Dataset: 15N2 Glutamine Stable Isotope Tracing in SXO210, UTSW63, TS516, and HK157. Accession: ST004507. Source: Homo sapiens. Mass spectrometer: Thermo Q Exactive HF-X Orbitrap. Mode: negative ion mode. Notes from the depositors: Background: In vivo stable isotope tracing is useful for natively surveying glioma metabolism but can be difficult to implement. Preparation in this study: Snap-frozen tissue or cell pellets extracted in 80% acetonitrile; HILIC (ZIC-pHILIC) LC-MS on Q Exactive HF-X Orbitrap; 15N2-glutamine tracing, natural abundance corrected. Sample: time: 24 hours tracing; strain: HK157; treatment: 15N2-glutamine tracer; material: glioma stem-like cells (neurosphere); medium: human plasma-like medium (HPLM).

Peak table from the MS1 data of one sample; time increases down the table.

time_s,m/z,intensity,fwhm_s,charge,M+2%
192,164.978,3.8e4,15,-,-
192,213.186,3.6e4,98,-,-
193,121.031,5.2e5,28,-,-
193,196.065,3.2e5,19,-,-
193,168.985,1.6e5,25,-,-
193,384.828,9.7e4,7,-,-
193,164.038,7.6e4,9,-,-
193,150.947,6.6e4,18,-,-
193,116.962,6.2e4,21,-,-
193,172.953,4.3e4,34,-,-
193,255.087,3.9e4,23,-,-
193,156.994,3.6e4,16,-,-
193,235.037,3.5e4,41,-,-
194,232.924,2.7e5,55,-,-
194,124.973,2.3e5,9,-,-
194,168.948,2.0e5,6,-,-
194,125.024,1.9e5,6,-,-
194,94.963,1.9e5,6,-,-
194,137.991,7.3e4,79,-,-
194,99.020,5.6e4,14,-,-
194,154.966,4.1e4,40,-,-
194,192.088,3.4e4,18,-,-
195,270.880,5.8e4,42,-,-
195,225.006,5.0e4,16,-,-
195,305.215,4.5e4,54,-,-
195,133.999,3.8e4,20,-,-
195,384.930,3.4e4,21,-,-
195,240.904,3.3e4,23,-,-
196,127.003,8.0e4,79,-,-
196,139.978,7.2e4,14,-,-
196,160.935,4.3e4,19,-,-
196,193.015,4.2e4,20,-,-
196,142.004,3.9e4,48,-,-
196,165.041,3.5e4,11,-,-
198,167.057,5.4e4,33,-,-
198,204.970,4.3e4,21,-,-
198,114.010,3.5e4,64,-,-
199,125.003,8.9e4,12,-,-
199,174.964,6.3e4,69,-,-
199,277.184,6.1e4,43,-,-
199,168.995,5.7e4,15,-,-
199,143.991,4.4e4,25,-,-
199,287.006,4.0e4,72,-,-
199,176.994,3.9e4,71,-,-
200,185.998,6.7e4,14,-,-
200,155.947,5.6e4,48,-,-
200,79.957,3.6e4,29,-,-
200,137.918,3.6e4,54,-,-
200,145.050,3.6e4,46,-,-
201,265.148,2.7e5,58,-,-
201,210.913,2.0e5,110,-,-
201,121.004,1.6e5,109,-,-
201,198.954,1.5e5,104,-,-
201,231.974,1.4e5,13,-,-
201,213.018,1.2e5,59,-,-
201,198.965,7.8e4,23,-,-
201,212.079,7.2e4,25,-,-
201,239.059,5.6e4,14,-,-
201,310.902,5.4e4,33,-,-
201,83.025,5.3e4,71,-,-
201,273.076,5.2e4,6,-,-
201,203.021,5.0e4,97,-,-
201,223.100,4.8e4,18,-,-
201,223.020,4.8e4,27,-,-
201,101.080,4.3e4,11,-,-
201,101.042,4.2e4,20,-,-
201,198.014,3.6e4,49,-,-
201,126.004,3.2e4,29,-,-
202,116.972,1.1e5,85,-,-
202,108.902,1.0e5,86,-,-
202,125.007,5.4e4,28,-,-
202,162.960,4.1e4,18,-,-
202,94.986,3.6e4,18,-,-
202,76.982,3.5e4,21,-,-
203,176.983,6.0e5,123,-,-
203,238.900,4.9e4,28,-,-
203,197.958,4.2e4,83,-,-
203,174.921,4.0e4,37,-,-
203,177.983,4.0e4,36,-,-
203,185.118,3.5e4,19,-,-
203,141.020,3.4e4,46,-,-
203,146.024,3.3e4,48,-,-
203,135.972,3.3e4,12,-,-
203,230.916,3.2e4,20,-,-
205,154.947,4.8e5,30,-,-
205,293.175,1.6e5,90,-,-
205,110.036,1.0e5,63,-,-
205,224.863,9.4e4,23,-,-
205,292.891,7.3e4,37,-,-
205,229.113,5.7e4,19,-,-
205,108.983,3.6e4,13,-,-
206,96.977,3.2e5,42,-,-
206,251.032,2.1e5,180,-,-
206,169.030,2.0e5,19,-,-
206,360.239,8.6e4,42,-,-
206,73.041,6.7e4,29,-,-
206,254.906,6.4e4,33,-,-
206,314.928,5.4e4,41,-,-
206,298.156,4.5e4,29,-,-
206,367.046,4.2e4,53,-,-
206,240.016,3.9e4,76,-,-
206,269.043,3.9e4,54,-,-
206,269.212,3.8e4,9,-,-
206,266.151,3.7e4,21,-,-
206,164.049,3.7e4,49,-,-
206,143.021,3.6e4,21,-,-
207,163.061,1.1e5,32,-,-
207,101.062,1.0e5,11,-,-
207,261.134,5.7e4,13,-,-
207,180.952,4.7e4,7,-,-
207,225.007,4.5e4,15,-,-
207,255.088,4.4e4,14,-,-
207,323.043,3.4e4,18,-,-
207,308.891,3.3e4,5,-,-
208,114.936,1.7e5,40,-,-
208,71.014,4.0e4,22,-,-
209,94.998,1.4e5,11,-,-
209,168.999,9.2e4,14,-,-
209,171.066,8.7e4,14,-,-
209,150.988,5.9e4,23,-,-
209,155.037,4.4e4,13,-,-
209,165.007,4.1e4,35,-,-
209,241.885,3.6e4,90,-,-
210,162.077,2.5e5,14,-,-
210,124.991,1.2e5,6,-,-
210,348.038,1.2e5,180,-,-
210,385.114,1.0e5,20,-,-
210,222.975,5.3e4,42,-,-
210,186.991,4.7e4,32,-,-
210,788.544,4.2e4,15,-,-
210,192.005,3.9e4,46,-,-
212,168.993,9.5e4,30,-,-
212,135.986,8.0e4,33,-,-
212,211.964,6.8e4,109,-,-
212,140.986,5.9e4,42,-,-
212,228.983,5.8e4,37,-,-
212,206.011,5.2e4,76,-,-
212,108.983,4.7e4,130,-,-
213,184.964,4.7e4,32,-,-
214,384.831,1.2e5,22,-,-
214,89.043,3.8e4,8,-,-
214,243.016,3.6e4,32,-,-
214,384.951,3.2e4,7,-,-
215,314.025,6.0e4,26,-,-
215,117.931,5.1e4,8,-,-
215,97.968,4.6e4,8,-,-
215,249.077,4.3e4,19,-,-
216,145.050,3.3e4,18,-,-
217,158.927,1.1e5,12,-,-
217,384.985,8.5e4,34,-,-
217,330.919,3.6e4,16,-,-
219,115.934,1.7e5,14,-,-
219,248.581,8.9e4,27,-,-
219,131.908,6.1e4,14,-,-
219,156.909,3.9e4,19,-,-
219,185.006,3.9e4,6,-,-
220,154.914,4.7e5,11,-,-
220,142.953,2.7e5,13,-,-
220,162.940,1.2e5,82,-,-
220,269.063,8.7e4,14,-,-
220,205.964,5.7e4,13,-,-
220,212.016,5.0e4,13,-,-
220,157.970,4.5e4,14,-,-
220,222.976,4.1e4,27,-,-
220,221.938,3.3e4,9,-,-
221,209.977,7.7e4,20,-,-
221,163.015,6.3e4,95,-,-
221,310.013,4.8e4,11,-,-
221,156.912,3.9e4,8,-,-
222,146.908,4.9e4,13,-,-
222,110.981,4.9e4,12,-,-
222,252.035,3.8e4,14,-,-
223,73.970,3.3e5,21,-,-
223,184.964,4.0e4,61,-,-
223,185.948,3.2e4,18,-,-
224,121.944,1.3e5,102,-,-
224,272.032,1.2e5,75,-,-
224,200.129,7.1e4,7,-,-
224,233.103,6.3e4,7,-,-
224,185.014,4.0e4,8,-,-
224,159.102,3.8e4,11,-,-
224,120.020,3.3e4,54,-,-
226,384.960,1.2e5,31,-,-
226,94.998,8.4e4,11,-,-
226,136.045,5.7e4,9,-,-
226,211.965,5.3e4,22,-,-
226,218.030,3.8e4,39,-,-
226,108.983,3.3e4,50,-,-
227,119.947,3.4e5,152,-,-
227,105.960,7.6e4,16,-,-
227,174.964,5.0e4,9,-,-
227,169.001,4.7e4,25,-,-
227,96.960,4.6e4,41,-,-
228,185.998,6.6e4,26,-,-
228,185.057,4.8e4,19,-,-
228,384.991,4.2e4,12,-,-
228,134.925,3.5e4,14,-,-
228,294.179,3.2e4,45,-,-
229,125.025,1.6e5,36,-,-
229,124.974,1.4e5,42,-,-
